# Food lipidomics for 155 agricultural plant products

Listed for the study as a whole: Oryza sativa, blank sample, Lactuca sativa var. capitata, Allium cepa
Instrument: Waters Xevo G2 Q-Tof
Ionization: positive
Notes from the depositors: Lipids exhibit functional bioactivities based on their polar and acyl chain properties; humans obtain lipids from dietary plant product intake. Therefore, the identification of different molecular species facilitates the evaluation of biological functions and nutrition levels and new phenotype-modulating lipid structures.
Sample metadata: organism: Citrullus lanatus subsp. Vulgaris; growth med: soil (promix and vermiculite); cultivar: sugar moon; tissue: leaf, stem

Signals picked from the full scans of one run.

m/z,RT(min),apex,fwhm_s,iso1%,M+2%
740.691,8.41,3.8e2,5,-,-
924.810,8.42,1.2e3,6,-,-
1203.339,8.42,1.1e3,5,-,-
912.820,8.42,7.2e2,6,-,-
936.759,8.42,5.9e2,2,-,-
392.288,8.42,5.4e2,5,-,-
966.842,8.42,5.4e2,4,-,-
699.634,8.42,4.6e2,3,-,-
688.601,8.43,1.3e3,6,-,-
749.618,8.43,1.0e3,5,-,-
129.104,8.43,5.0e2,5,-,-
762.715,8.44,1.4e3,6,43,-
750.624,8.44,8.9e2,5,-,-
763.701,8.44,8.5e2,4,-,-
976.810,8.44,6.2e2,4,-,-
142.124,8.44,4.8e2,4,-,-
780.541,8.44,3.7e2,6,-,-
861.760,8.44,3.6e2,8,-,-
338.346,8.44,3.2e2,12,-,-
1202.332,8.45,1.1e3,3,-,-
972.834,8.45,5.6e2,11,-,-
125.107,8.45,5.3e2,15,-,-
965.836,8.45,3.4e2,4,-,-
938.826,8.45,3.1e2,3,-,-
170.134,8.46,8.8e2,5,-,-
888.790,8.46,6.5e2,19,-,-
1065.921,8.46,4.8e2,11,-,-
707.650,8.46,3.5e2,4,-,-
706.644,8.46,3.2e2,5,-,-
1204.338,8.47,1.1e3,5,76,71
860.771,8.47,8.2e2,5,-,-
894.549,8.47,7.5e2,3,-,-
538.445,8.47,6.3e2,5,-,-
125.108,8.47,5.8e2,14,-,-
1202.302,8.47,5.6e2,4,-,-
978.849,8.47,3.5e2,6,-,-
137.109,8.47,3.2e2,16,-,-
1035.885,8.47,7.9e2,6,-,-
1083.731,8.47,3.7e2,6,-,-
823.759,8.47,1.6e3,8,-,-
1036.899,8.47,1.3e3,6,59,-
708.717,8.47,1.1e3,3,-,-
707.730,8.47,9.5e2,2,-,-
872.574,8.47,9.4e2,16,-,-
749.626,8.47,8.3e2,3,-,-
864.796,8.47,7.2e2,7,44,-
758.577,8.47,5.0e2,10,51,-
714.506,8.48,6.8e2,1,-,-
111.090,8.48,6.5e2,4,-,-
691.505,8.48,5.7e2,4,-,-
1085.738,8.48,4.7e2,3,-,-
907.521,8.48,3.9e2,7,-,-
765.785,8.48,3.8e2,4,-,-
142.119,8.48,3.4e2,5,-,-
675.702,8.48,3.4e2,2,-,-
139.119,8.48,3.3e2,3,-,-
768.681,8.48,3.2e2,2,-,-
886.786,8.48,1.1e3,6,73,-
892.816,8.48,8.4e2,3,-,-
722.712,8.48,6.3e2,4,-,-
764.759,8.48,6.0e2,3,-,-
835.761,8.48,4.4e2,4,-,-
767.644,8.48,4.2e2,7,-,-
904.807,8.48,3.8e2,4,63,-
170.128,8.49,1.3e3,16,-,-
977.835,8.49,7.0e2,6,-,-
706.631,8.50,6.7e2,2,-,-
756.565,8.50,4.9e2,5,-,-
919.833,8.50,4.0e2,5,-,-
782.560,8.50,3.9e2,4,-,-
869.699,8.50,3.5e2,4,-,-
811.762,8.51,1.0e3,5,45,-
928.818,8.51,6.7e2,8,-,-
706.656,8.51,6.4e2,5,-,-
1268.998,8.51,6.2e2,7,-,-
926.837,8.51,5.1e2,7,-,-
894.547,8.51,4.6e2,5,-,-
1143.374,8.51,4.4e2,6,111,-
1270.047,8.51,3.7e2,3,-,-
575.495,8.51,3.4e2,5,-,-
878.822,8.51,3.3e2,9,-,-
183.140,8.51,3.3e2,4,-,-
853.706,8.52,1.3e3,4,-,-
705.707,8.52,1.2e3,8,62,-
854.727,8.52,7.7e2,5,-,-
918.802,8.52,6.4e2,7,-,-
764.798,8.52,4.7e2,3,-,-
878.807,8.52,3.6e2,6,-,-
1142.359,8.52,3.4e2,7,-,-
965.848,8.53,9.0e2,4,-,-
918.820,8.53,8.3e2,6,-,-
114.093,8.53,6.9e2,9,-,-
763.764,8.53,5.6e2,5,-,-
967.838,8.53,5.0e2,4,-,-
1146.345,8.53,4.2e2,3,-,-
863.787,8.53,4.1e2,3,-,-
910.808,8.53,4.0e2,4,-,-
851.778,8.54,1.2e3,10,-,-
836.770,8.54,1.0e3,6,-,-
767.746,8.54,9.1e2,5,-,-
763.752,8.54,7.6e2,6,-,-
111.093,8.54,7.0e2,11,-,-
945.827,8.54,5.9e2,2,-,-
775.710,8.54,4.9e2,4,-,-
783.756,8.54,4.4e2,4,-,-
862.766,8.54,4.3e2,4,-,-
871.582,8.55,1.5e3,4,40,-
409.380,8.55,1.3e3,10,-,-
705.722,8.55,9.9e2,4,-,-
690.500,8.55,9.4e2,4,-,-
149.931,8.55,9.3e2,34,-,-
877.802,8.55,9.0e2,8,-,-
545.512,8.55,6.5e2,5,-,-
929.750,8.55,6.5e2,5,-,-
338.337,8.55,4.1e2,7,-,-
704.635,8.56,1.4e3,7,-,-
966.827,8.56,7.4e2,5,-,-
129.101,8.56,5.2e2,15,-,-
155.122,8.56,4.8e2,4,-,-
944.835,8.56,3.7e2,3,-,-
279.155,8.57,6.0e2,9,-,-
155.118,8.57,5.3e2,15,-,-
705.628,8.57,3.8e2,7,-,-
111.090,8.58,8.1e2,7,-,-
709.706,8.58,7.2e2,6,-,-
679.690,8.58,6.6e2,5,40,-
139.123,8.58,6.0e2,7,-,-
704.654,8.58,3.8e2,7,-,-
832.734,8.59,4.6e2,5,-,-
829.715,8.59,4.1e2,2,-,-
727.669,8.60,1.6e3,5,-,-
147.931,8.60,1.1e3,54,-,-
852.777,8.60,5.0e2,5,-,-
832.717,8.60,4.5e2,5,-,-
766.650,8.60,4.4e2,5,-,-
830.729,8.60,3.5e2,3,-,-
728.687,8.61,1.4e3,5,-,-
915.837,8.61,1.1e3,2,-,-
765.754,8.61,1.0e3,4,-,-
395.369,8.61,7.3e2,5,-,-
669.617,8.61,7.0e2,6,63,-
733.671,8.61,4.3e2,5,-,-
712.496,8.61,4.2e2,3,-,-
719.664,8.61,4.1e2,4,-,-
137.106,8.61,3.5e2,4,-,-
823.755,8.61,3.1e2,7,-,-
871.567,8.62,1.3e3,13,-,-
837.764,8.62,1.1e3,7,-,-
732.654,8.62,8.9e2,5,-,-
688.465,8.62,4.5e2,4,-,-
836.755,8.63,1.2e3,7,-,-
942.845,8.63,1.1e3,3,-,-
811.767,8.63,5.7e2,4,-,-
171.150,8.63,4.7e2,5,-,-
781.476,8.63,4.0e2,4,-,-
756.531,8.63,3.3e2,5,-,-
877.784,8.64,1.0e3,5,47,-
834.710,8.64,1.0e3,5,-,-
959.831,8.64,7.4e2,6,-,-
779.790,8.64,6.9e2,6,-,-
728.658,8.64,5.3e2,1,-,-
1050.911,8.64,5.0e2,3,-,-
894.561,8.64,3.3e2,6,-,-
395.365,8.64,1.5e3,7,23,-
836.768,8.64,1.4e3,4,-,-
1035.886,8.64,1.1e3,6,103,-
149.020,8.64,7.0e2,3,-,-
1023.881,8.64,5.9e2,4,-,-
960.815,8.64,5.3e2,5,-,-
970.841,8.64,3.7e2,3,-,-
918.830,8.65,6.3e2,8,-,-
959.813,8.65,5.5e2,6,-,-
410.385,8.65,5.1e2,2,-,-
758.556,8.65,4.2e2,6,-,-
873.570,8.65,3.6e2,8,-,-
903.822,8.66,9.8e2,9,-,-
879.734,8.66,9.0e2,4,-,-
427.374,8.66,5.6e2,5,-,-
893.523,8.66,5.3e2,6,-,-
990.866,8.66,4.9e2,4,-,-
931.824,8.66,4.1e2,5,61,-
944.839,8.67,1.1e3,7,-,-
710.678,8.67,9.1e2,8,-,-
914.821,8.67,9.1e2,6,-,-
879.757,8.67,5.5e2,4,-,-
142.125,8.67,4.2e2,9,-,-
766.654,8.67,3.6e2,5,-,-
750.708,8.67,3.4e2,5,-,-
722.751,8.69,1.1e3,3,-,-
906.766,8.69,6.9e2,5,-,-
128.110,8.69,6.2e2,6,-,-
711.691,8.69,4.6e2,13,-,-
780.548,8.69,4.3e2,7,-,-
207.157,8.69,4.2e2,5,-,-
921.735,8.69,3.9e2,5,-,-
956.825,8.69,3.5e2,4,-,-
691.508,8.69,3.2e2,5,-,-
928.835,8.70,1.4e3,6,-,-
903.778,8.70,6.6e2,5,-,-
926.811,8.70,4.6e2,6,-,-
